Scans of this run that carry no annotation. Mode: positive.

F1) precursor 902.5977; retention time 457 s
intense, > 30 %: [161.1298 211.2093 226.9500 308.1408 314.8925 412.2263 414.2209 560.3460 561.3532 580.1280 642.4557 646.4242 647.4294 648.4274 707.3223 722.4728 728.4608 744.5068 745.5021 829.4747 893.0434 900.5872]

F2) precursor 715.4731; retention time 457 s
faint, ≤ 10 %: [199.0332 225.1604 243.1288 275.1796 299.0964 385.1820 389.2729 391.2803 461.1737 475.8899 519.3729 532.3668 601.3899 602.3772 604.4035 712.4797]
moderate, 10–30 %: [226.9539 264.1511 369.2433]
intense, > 30 %: [588.3618 589.3681 715.4627]

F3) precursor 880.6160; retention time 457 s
faint, ≤ 10 %: [109.1068 175.1527 194.1607 221.1541 270.1906 438.2614 438.2985 637.4225 793.4741]
moderate, 10–30 %: [132.1047 193.1589 225.1140 429.3083 437.2639 548.3759 566.3884 731.5045 749.5116 753.4821]
intense, > 30 %: [547.3743 548.3696 565.3825]

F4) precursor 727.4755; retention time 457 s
moderate, 10–30 %: [121.0991 133.0936 160.9656 168.1008 175.0719 186.1199 234.1105 307.0378 361.2131 378.1868 389.1609 390.2100 405.2531 407.2032 435.8103 445.3309 615.3882 671.3007 725.3913]
intense, > 30 %: [600.3619 614.3823 725.4508]

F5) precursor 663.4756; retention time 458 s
faint, ≤ 10 %: [128.0697 214.1962 265.1143 271.1270 285.9607 313.1854 317.2065 328.2293 349.1975 369.8573 426.2733 453.1393 469.2830 519.2187 599.3546 619.0085 642.4204]
moderate, 10–30 %: [249.1741 345.2030 346.2463 597.9180]
intense, > 30 %: [345.2399]

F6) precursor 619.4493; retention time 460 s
intense, > 30 %: [115.0527 137.0583 156.1390 201.0375 258.0968 271.1174 273.1794 287.1603 394.1873 400.9217 403.2161 415.8675 429.7200 454.8401 459.7816 617.3347 617.4484]

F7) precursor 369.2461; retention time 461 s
intense, > 30 %: [121.1037 137.0911 176.0876 179.1459 243.0391 268.2609 290.2503 299.1536 301.1381 303.1550 305.2552 327.2497 329.1969 331.2621 342.2481 345.2038 351.4070 367.2293]

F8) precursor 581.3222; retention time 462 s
moderate, 10–30 %: [151.1484 184.0892 302.1647 336.2617 346.3178 385.7062 416.4254 428.2429 436.2662 480.2729 492.8728 493.2603 496.9020 508.3081 517.2893 538.2481 572.3174]
intense, > 30 %: [421.2411 422.2461 476.2597 494.2748 553.2843]

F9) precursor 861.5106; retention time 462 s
intense, > 30 %: [171.1234 277.8841 301.0859 302.1890 371.1649 373.0955 413.1825 453.2016 459.2274 505.2495 507.2752 567.3076 568.3200 593.3016 623.3293 645.3557 647.3388 665.3509 691.3546 729.4105 797.4612 815.4653]

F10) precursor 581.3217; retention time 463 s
intense, > 30 %: [173.1104 216.0882 226.9531 241.0820 279.1162 279.2094 289.1673 343.3166 389.2359 404.2083 421.2346 422.2482 434.9552 451.2098 465.2363 476.8112 479.2457 480.2447 516.9134 553.2796 565.2919 579.3492]

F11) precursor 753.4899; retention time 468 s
moderate, 10–30 %: [90.9776 123.0804 175.0848 218.1169 219.1202 227.1324 273.1886 291.0718 361.2415 416.3131 418.7369 439.2066 468.3212 529.3073 614.2382 663.0792]
intense, > 30 %: [285.2411 383.2397 626.3741 627.3752 628.3599 628.3905]

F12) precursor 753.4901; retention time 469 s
moderate, 10–30 %: [146.9735 197.1171 198.1075 212.1272 279.1690 393.1088 584.3876 628.3787 670.9085 709.8386 711.4675 750.2263]
intense, > 30 %: [121.1034 177.1267 249.1300 285.2395 439.3281 555.3174 575.4318 626.3712 749.4573 751.4569]

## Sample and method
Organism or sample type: Cyanobacteria
Acquired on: maXis
Preparation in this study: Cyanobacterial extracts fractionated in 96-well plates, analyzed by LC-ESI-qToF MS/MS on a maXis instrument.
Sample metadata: method: LC-ESI-qToF MS/MS, maXis
Data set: Cyanobacteria
